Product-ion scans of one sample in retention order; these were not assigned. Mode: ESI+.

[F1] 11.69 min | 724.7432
115.075 7
117.091 12
175.133 6
380.245 5
389.249 6
438.290 10
467.307 5
468.302 6
496.324 7
497.328 5
525.350 6
533.348 5
554.367 5
583.400 5
584.886 5
613.401 6
642.419 5
671.442 6
679.455 5
721.491 5
722.483 6
724.741 100

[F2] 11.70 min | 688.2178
380.245 6
395.251 5
409.268 6
424.270 6
438.282 6
447.289 4
453.293 5
467.309 6
482.313 5
496.328 7
496.832 6
511.335 4
525.345 6
540.357 5
554.373 6
569.374 6
598.396 4
612.416 6
641.433 5
685.437 12
686.440 9
688.217 100

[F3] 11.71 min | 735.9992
117.090 6
175.133 6
409.266 7
431.277 5
432.265 6
438.289 9
467.311 7
489.315 5
496.327 10
496.831 7
525.349 7
526.350 4
548.354 5
554.370 6
583.396 7
583.893 5
612.406 5
635.422 4
693.455 5
722.484 5
733.888 5
735.999 100

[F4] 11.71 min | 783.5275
99.081 7
115.073 5
117.093 9
157.123 5
175.133 7
410.259 7
435.950 5
446.284 8
453.291 6
455.294 6
475.304 7
606.393 5
656.445 6
746.505 11
746.755 8
747.006 15
751.502 5
780.018 5
780.280 7
780.532 9
781.026 5
783.528 100

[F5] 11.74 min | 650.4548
186.120 26
380.243 31
389.253 35
409.266 53
409.766 35
438.286 75
438.791 49
447.291 34
467.311 100
467.809 34
496.329 47
496.835 31
505.334 30
525.352 34
525.849 34
554.368 57
583.391 47
583.894 38
612.418 37
612.911 35
621.421 47
641.428 47

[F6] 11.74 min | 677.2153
108.085 6
117.090 10
402.261 8
431.281 8
438.284 6
439.200 15
460.803 6
489.319 8
495.267 77
496.268 13
496.323 8
551.328 100
552.330 26
554.372 5
576.384 6
607.391 100
608.396 35
663.452 72
664.456 24
675.444 6
675.499 6
677.208 76

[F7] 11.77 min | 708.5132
439.205 9
495.267 57
496.268 17
497.273 3
551.330 85
552.332 36
553.339 6
607.391 100
608.394 36
609.397 10
663.454 82
664.458 41
665.464 8

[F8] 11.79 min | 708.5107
439.203 12
495.266 70
496.268 20
497.273 4
551.329 95
552.332 35
553.338 8
607.392 100
608.394 49
609.395 7
663.454 89
664.458 45
665.462 10

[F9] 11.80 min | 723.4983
495.267 4
551.329 7
607.392 5
663.452 6
685.437 100
686.440 32
687.442 5

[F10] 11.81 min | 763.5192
101.071 100
102.074 5
117.091 3
724.482 4
724.740 7
724.989 4
746.502 4
746.759 5
747.002 4
760.503 4
761.007 10
761.263 19
761.520 11
761.762 9

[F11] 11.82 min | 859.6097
117.089 58
157.121 48
175.132 55
380.243 48
409.266 83
438.288 74
438.791 51
467.310 92
467.807 56
496.329 100
525.352 93
525.853 79
554.371 85
554.874 45
583.391 52
583.893 52
612.410 58
612.911 45
641.435 56
679.464 50
795.544 52
853.586 49

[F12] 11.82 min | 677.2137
117.092 7
233.172 6
389.252 6
438.286 10
439.204 11
460.302 10
467.310 9
495.266 62
496.269 13
496.325 7
547.365 7
551.328 90
552.331 29
554.873 9
583.396 6
607.391 72
608.392 25
663.452 46
664.457 20
665.455 6
675.440 7
677.211 100

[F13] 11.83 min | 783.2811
108.086 4
115.076 5
117.091 8
124.087 10
186.120 4
233.175 5
431.271 4
511.334 4
525.347 5
533.340 6
551.341 4
554.371 5
563.362 5
591.387 5
598.399 5
620.410 5
621.421 4
678.456 4
746.757 7
746.995 8
779.524 6
783.278 100

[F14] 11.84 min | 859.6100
117.091 52
157.120 40
175.132 34
380.247 44
409.268 64
438.285 83
438.791 37
447.292 44
467.308 100
467.811 41
496.332 66
496.836 51
525.349 87
525.851 41
554.372 71
554.875 50
583.392 70
583.894 41
612.414 57
641.436 47
670.453 39
853.590 45

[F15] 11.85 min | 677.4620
117.092 8
409.265 8
433.270 7
438.286 12
467.310 7
467.813 7
489.329 8
495.265 19
496.262 7
496.330 10
518.345 7
525.353 6
547.360 8
551.328 23
583.395 7
605.399 6
607.392 22
634.419 7
634.928 7
663.448 15
675.442 6
677.462 100

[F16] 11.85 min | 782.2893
99.080 41
117.090 100
133.088 46
157.122 62
176.137 40
186.124 38
233.175 40
313.196 37
446.285 39
467.303 49
475.307 40
525.352 41
554.371 47
605.410 45
612.410 40
746.499 79
746.752 65
746.997 49
779.525 40
779.769 40
780.024 42
780.538 54

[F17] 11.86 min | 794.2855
117.091 9
133.086 5
157.121 9
175.133 10
233.175 5
409.269 8
467.311 6
489.975 6
496.333 11
525.352 11
525.850 7
554.374 6
583.895 9
612.410 7
636.405 6
641.438 8
679.455 7
737.493 5
757.764 5
781.522 7
785.483 6
794.284 100

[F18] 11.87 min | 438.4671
158.152 1
368.388 12
369.392 3
370.391 1
438.467 100

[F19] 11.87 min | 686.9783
215.146 4
366.229 7
380.244 6
409.268 6
419.261 6
424.271 8
438.287 8
447.292 4
453.291 7
482.316 6
482.817 4
511.330 5
525.350 6
540.353 6
540.858 6
554.372 6
554.866 5
583.390 8
598.898 5
627.418 5
679.465 5
685.434 100

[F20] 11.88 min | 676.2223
117.091 75
175.136 60
371.245 60
375.238 56
402.264 70
431.277 86
460.295 56
489.319 96
489.823 89
496.328 80
496.827 100
505.335 67
525.358 68
547.365 91
554.374 70
554.872 60
563.372 60
576.388 90
583.399 78
605.915 73
607.398 84
670.456 60

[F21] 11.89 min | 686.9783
175.132 8
313.199 7
395.250 8
409.266 8
424.272 12
438.288 11
447.296 8
460.295 7
467.304 12
467.815 10
482.314 16
482.817 10
496.330 13
511.334 11
525.354 15
540.353 9
554.367 20
583.390 11
583.888 8
598.399 8
679.455 12
685.435 100

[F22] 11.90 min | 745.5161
99.081 48
117.090 86
380.247 61
389.248 63
396.240 51
409.261 69
438.287 56
467.311 88
496.330 85
525.348 76
525.849 56
570.370 49
583.396 87
599.385 55
641.430 64
679.463 45
724.990 63
725.249 47
742.285 64
742.489 96
742.688 100
742.887 90

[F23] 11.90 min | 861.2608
117.091 5
215.145 4
380.246 7
409.267 6
438.288 10
447.293 4
467.307 9
467.810 4
496.331 10
496.832 6
525.350 9
525.855 4
554.373 7
554.870 5
583.391 8
583.896 5
612.410 6
612.915 5
641.433 5
795.546 5
853.584 4
861.263 100

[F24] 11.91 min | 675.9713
117.090 56
373.235 49
380.244 45
402.254 72
409.273 42
431.282 66
438.286 93
438.791 42
447.296 60
460.291 63
467.309 54
489.322 85
496.329 63
525.352 60
526.347 45
547.357 51
554.373 100
576.383 58
583.393 58
605.407 56
612.405 51
665.442 69

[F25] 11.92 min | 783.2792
99.080 7
117.091 9
133.085 5
166.088 5
175.134 6
389.253 5
409.264 9
460.299 6
467.305 6
482.307 5
496.332 6
496.830 5
525.855 5
533.348 5
540.355 5
554.364 5
583.393 5
583.896 6
641.434 5
737.495 5
747.006 6
783.278 100

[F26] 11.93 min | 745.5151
175.134 50
380.244 47
409.269 61
438.288 100
467.309 95
496.328 50
496.830 51
525.350 93
554.369 68
554.872 54
570.367 61
583.392 72
583.894 54
599.381 52
612.416 52
628.408 46
641.441 46
670.453 50
742.486 84
742.690 87
742.899 71
743.094 73

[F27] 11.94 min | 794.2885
117.090 9
133.084 7
144.075 6
175.133 8
186.123 6
409.272 7
438.294 6
447.289 6
467.312 9
496.330 10
525.350 9
554.373 9
567.360 5
578.361 5
583.889 5
607.378 7
612.416 6
612.920 7
641.433 8
641.937 5
670.457 5
794.286 100

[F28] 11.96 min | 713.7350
117.091 8
175.132 8
233.174 6
371.243 5
417.268 8
438.287 6
446.285 5
447.294 9
467.305 8
475.310 6
496.330 7
505.330 8
525.351 5
533.347 5
573.493 7
576.382 6
583.392 7
612.420 7
621.419 6
641.430 8
710.483 7
713.734 100

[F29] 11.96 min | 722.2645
117.090 62
175.133 66
313.197 61
381.233 59
409.267 85
410.258 90
438.288 71
439.278 100
455.286 57
467.307 96
468.303 67
496.329 98
496.836 65
497.319 64
525.352 60
526.344 56
554.370 73
583.391 68
584.381 77
641.436 77
642.425 69
671.446 75

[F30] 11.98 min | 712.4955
117.090 100
175.134 65
233.175 68
380.245 65
388.245 64
409.266 51
438.288 60
438.793 69
447.300 65
467.312 56
496.328 77
504.328 51
511.336 50
525.349 87
533.344 60
554.369 50
562.367 71
573.491 72
583.402 58
612.929 59
641.930 52
679.470 52

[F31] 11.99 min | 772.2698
99.080 5
117.091 13
186.123 5
371.237 4
395.251 5
439.286 5
446.284 5
468.310 5
497.322 6
504.323 5
505.326 5
555.365 4
562.369 5
563.372 4
583.390 5
635.413 4
735.752 6
736.000 7
768.523 6
769.015 10
769.507 5
772.272 100

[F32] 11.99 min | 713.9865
115.075 9
117.090 7
175.130 9
186.123 6
380.243 7
389.246 9
409.269 11
438.288 12
446.289 7
460.300 8
467.310 7
496.331 10
496.826 8
504.327 6
505.332 8
525.346 7
554.373 8
562.372 6
583.392 10
612.414 8
649.431 8
713.986 100

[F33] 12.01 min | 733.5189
117.091 73
175.134 48
409.269 53
438.286 61
438.787 43
467.307 86
490.317 45
496.328 82
519.330 60
525.351 100
525.854 49
548.357 51
554.368 61
554.872 57
577.373 48
583.389 62
606.400 49
612.413 52
635.415 45
641.437 50
664.936 44
722.480 50

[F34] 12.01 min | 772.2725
99.080 4
117.092 6
175.133 8
313.204 5
380.240 4
417.266 4
424.273 4
438.285 5
439.283 5
489.318 4
496.334 6
554.374 7
591.388 6
606.397 5
612.412 5
649.928 4
656.433 5
735.497 6
735.743 5
735.998 7
768.512 4
772.270 100

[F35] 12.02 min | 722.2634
117.090 90
186.123 58
409.263 71
410.256 63
431.283 50
438.285 64
439.282 62
467.310 100
467.811 56
468.304 50
496.328 85
497.325 57
525.350 71
526.344 63
554.369 68
555.368 55
584.393 53
612.415 67
613.403 74
642.429 69
671.448 77
679.458 57

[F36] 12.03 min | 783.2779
99.081 4
117.090 6
157.121 5
175.132 6
233.175 5
380.248 7
409.266 8
409.767 5
411.246 4
438.290 6
467.307 6
467.808 6
496.328 6
496.835 5
514.327 4
525.348 6
554.370 5
554.872 4
583.398 5
583.893 4
605.408 4
783.277 100

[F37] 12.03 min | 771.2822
99.080 42
108.085 54
115.075 81
117.090 100
166.092 40
233.176 40
441.286 39
447.290 50
468.301 43
475.300 49
505.323 55
525.351 55
563.367 55
570.382 46
576.387 46
620.906 46
650.429 57
736.252 52
737.494 43
766.508 41
768.517 65
768.766 48

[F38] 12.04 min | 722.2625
117.090 87
186.125 70
371.247 69
380.247 69
409.263 90
410.257 85
438.286 70
439.279 99
447.292 71
467.307 94
467.805 65
468.298 79
496.325 100
505.335 68
518.342 65
526.340 71
554.370 74
555.364 66
583.388 99
584.387 87
612.409 69
641.429 67

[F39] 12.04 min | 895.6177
99.080 4
157.122 5
175.133 5
233.174 5
409.267 5
438.289 6
460.299 7
460.801 5
467.307 6
489.319 5
496.330 7
496.831 5
518.341 5
525.353 6
547.361 7
554.372 6
576.390 5
605.406 4
620.429 9
641.429 4
853.586 5
895.620 100

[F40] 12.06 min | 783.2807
99.080 5
117.090 8
175.131 9
438.294 8
447.295 4
467.311 10
467.811 5
475.305 4
496.326 8
525.354 6
554.370 8
583.387 7
583.893 5
584.386 5
641.440 6
672.438 5
679.463 6
701.453 4
728.496 5
737.485 5
781.536 5
783.276 100

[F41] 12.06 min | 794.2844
117.090 8
157.122 6
175.134 8
215.143 5
375.218 5
409.269 8
438.294 10
438.790 8
447.292 5
467.309 7
467.814 6
496.330 11
525.348 10
528.670 5
554.373 9
583.388 9
641.440 7
641.937 7
737.508 6
752.488 6
781.513 6
794.283 100

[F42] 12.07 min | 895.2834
117.091 3
157.121 3
175.132 6
409.264 4
431.281 4
438.284 5
460.302 5
467.311 5
467.810 3
489.323 6
496.328 3
518.342 4
525.350 4
554.372 4
576.386 6
583.395 4
605.410 4
612.413 4
634.428 3
634.928 3
853.588 3
895.284 100

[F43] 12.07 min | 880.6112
99.080 4
117.090 4
175.134 5
186.127 5
233.173 4
409.263 6
438.289 8
447.291 5
467.307 8
496.330 9
525.351 8
525.853 5
554.370 11
583.393 8
583.889 5
612.416 5
641.431 4
641.931 5
670.457 4
737.504 4
853.591 7
880.610 100

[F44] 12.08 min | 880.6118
117.092 7
175.133 5
186.123 6
215.147 5
380.246 5
409.268 7
438.290 6
438.799 5
467.311 11
467.813 5
496.333 11
496.830 5
525.349 10
525.851 5
554.367 8
554.875 6
583.389 9
583.901 6
612.411 6
795.545 6
853.584 6
880.609 100

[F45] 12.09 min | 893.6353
115.076 80
157.122 87
175.130 90
186.123 71
233.175 85
380.251 79
409.269 94
431.281 95
438.289 66
438.787 73
460.303 87
467.311 99
489.318 70
496.332 100
525.351 81
547.366 80
554.374 91
576.385 79
576.887 70
612.413 90
634.425 79
641.432 77

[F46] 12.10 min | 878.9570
117.090 62
175.135 52
380.245 40
389.254 48
409.268 69
438.287 85
447.294 40
467.311 95
467.815 46
496.328 78
496.835 50
525.350 75
525.857 66
554.372 100
583.395 89
583.902 40
612.415 53
612.913 44
641.432 47
737.504 43
795.545 55
853.594 45

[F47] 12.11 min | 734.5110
117.090 63
351.216 70
409.263 75
438.283 44
439.284 44
467.305 50
489.316 45
490.315 46
496.330 100
508.665 52
525.348 45
525.853 55
548.353 50
577.373 44
577.873 56
606.402 59
606.899 51
612.412 48
635.415 52
664.434 53
693.464 46
731.553 63

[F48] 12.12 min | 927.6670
117.092 1
157.101 1
175.134 1
307.261 1
317.207 7
318.216 2
569.380 1
575.500 1
612.471 2
633.454 8
634.449 4
649.443 4
650.442 2
880.268 1
880.634 1
880.953 1
910.307 1
923.685 1
924.680 1
924.950 1
925.605 1
927.669 100

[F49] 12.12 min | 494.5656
494.565 100

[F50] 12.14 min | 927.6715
117.092 1
259.205 1
307.263 3
317.209 4
318.213 2
554.376 2
575.506 2
633.451 10
634.458 4
635.464 1
649.445 5
650.446 2
651.453 1
842.329 1
880.276 2
880.602 3
880.942 2
923.678 1
924.295 2
924.625 2
924.966 2
927.670 100

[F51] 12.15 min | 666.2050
157.120 4
186.123 4
233.172 4
351.225 5
380.247 12
389.248 5
409.265 10
437.277 5
438.293 10
447.288 7
467.309 12
496.326 8
525.352 9
525.854 5
554.374 8
554.872 5
583.390 8
583.906 5
612.407 5
621.413 5
641.931 5
666.205 100

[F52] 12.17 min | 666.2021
108.086 6
117.089 6
157.109 5
186.124 7
313.196 6
380.246 10
389.250 9
409.265 17
438.286 17
438.785 5
447.292 12
467.305 15
496.326 13
496.825 6
525.335 5
525.848 8
554.371 11
554.877 7
583.392 12
612.409 6
612.918 6
666.201 100

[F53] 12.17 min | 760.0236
117.093 73
175.133 52
233.176 62
351.229 44
446.283 72
453.297 51
467.308 50
494.331 44
511.337 58
598.893 42
612.414 68
621.427 45
656.426 45
714.986 44
724.993 43
725.237 72
735.474 44
757.513 70
757.762 78
758.001 100
758.257 61
758.507 54

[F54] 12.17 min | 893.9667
99.080 39
117.090 100
157.122 47
186.124 43
233.173 46
380.248 44
431.278 84
438.286 52
460.308 47
467.308 50
489.322 67
496.332 72
525.350 44
547.366 55
554.379 55
576.389 50
605.411 46
612.419 50
612.918 40
634.428 42
641.436 55
795.543 40

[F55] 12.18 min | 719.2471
117.091 83
157.122 54
175.132 48
233.175 54
381.237 63
409.268 97
410.255 97
438.286 68
447.295 63
467.305 100
496.331 50
525.351 48
525.857 47
526.343 58
583.387 56
584.394 57
612.921 59
613.407 72
642.422 51
671.446 53
679.465 55
716.273 91

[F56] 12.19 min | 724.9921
117.091 9
380.245 6
389.250 5
409.266 7
438.285 10
438.786 4
439.281 9
467.307 7
496.329 6
497.322 8
525.353 7
554.362 7
554.875 5
555.360 6
583.393 8
583.888 5
584.383 6
613.912 4
621.416 4
641.435 6
671.446 6
724.991 100

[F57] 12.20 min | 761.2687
99.082 6
117.091 6
157.121 6
175.133 7
233.174 5
380.243 6
388.743 5
395.252 5
425.268 5
446.281 6
467.311 5
475.302 7
525.859 5
555.373 8
584.387 5
598.400 6
620.411 5
641.435 6
679.462 5
757.508 6
758.508 5
761.262 100

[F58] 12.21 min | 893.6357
99.080 73
117.091 100
175.131 93
186.126 66
380.242 51
438.287 66
460.301 92
467.306 72
467.806 60
489.322 58
496.335 71
518.339 66
525.349 57
547.364 62
554.370 72
576.387 82
583.393 56
605.405 64
634.427 58
663.951 56
692.466 73
853.586 57

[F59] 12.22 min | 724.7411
157.122 5
186.124 5
351.223 5
380.251 5
410.254 6
438.286 9
447.293 5
467.310 4
496.326 8
496.832 4
497.320 5
525.352 10
554.372 5
554.872 6
583.387 6
584.388 7
612.411 6
613.406 8
641.436 6
642.431 6
671.451 5
724.742 100

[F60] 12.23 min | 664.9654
117.090 25
157.104 33
186.120 40
215.143 29
351.217 24
371.239 34
380.247 47
409.263 57
429.278 24
438.285 100
438.788 35
447.293 39
467.311 40
496.328 71
525.352 38
525.851 52
554.382 52
554.872 36
583.388 48
583.889 34
612.414 27
621.421 32

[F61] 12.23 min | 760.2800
99.081 41
117.090 67
175.133 100
186.126 52
233.175 35
409.273 54
417.266 40
435.935 36
438.293 39
489.322 39
496.321 48
497.324 38
525.347 50
526.339 43
540.361 34
547.366 34
563.385 34
591.393 37
635.415 35
679.456 34
724.493 44
757.507 41

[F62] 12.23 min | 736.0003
117.091 9
380.248 8
409.269 10
409.771 7
431.271 11
432.272 8
438.291 11
467.309 10
489.316 8
496.330 12
525.350 13
554.370 15
554.868 8
635.424 8
664.437 8
724.742 8
733.497 13
733.681 10
733.882 17
734.079 11
734.275 11
735.996 100

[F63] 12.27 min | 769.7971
115.076 48
117.091 76
244.164 48
389.250 52
409.263 63
431.275 55
438.285 89
447.291 47
496.336 57
496.827 54
505.323 46
519.332 54
525.349 100
525.848 54
554.370 48
554.865 75
563.365 48
576.379 50
621.404 74
670.960 46
699.991 47
702.596 69

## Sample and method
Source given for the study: food metagenome
Instrument: maXis
Preparation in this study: Ethanol extraction of food samples; C18 reversed-phase UHPLC on a Bruker maXis Impact, positive-mode LC-MS/MS.
Food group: Pine_nuts_Pignolias
Method: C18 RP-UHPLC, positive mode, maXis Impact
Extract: ethanol
Material: pine nuts from club med salad
Title: GFOP - Food - Plate15 grain
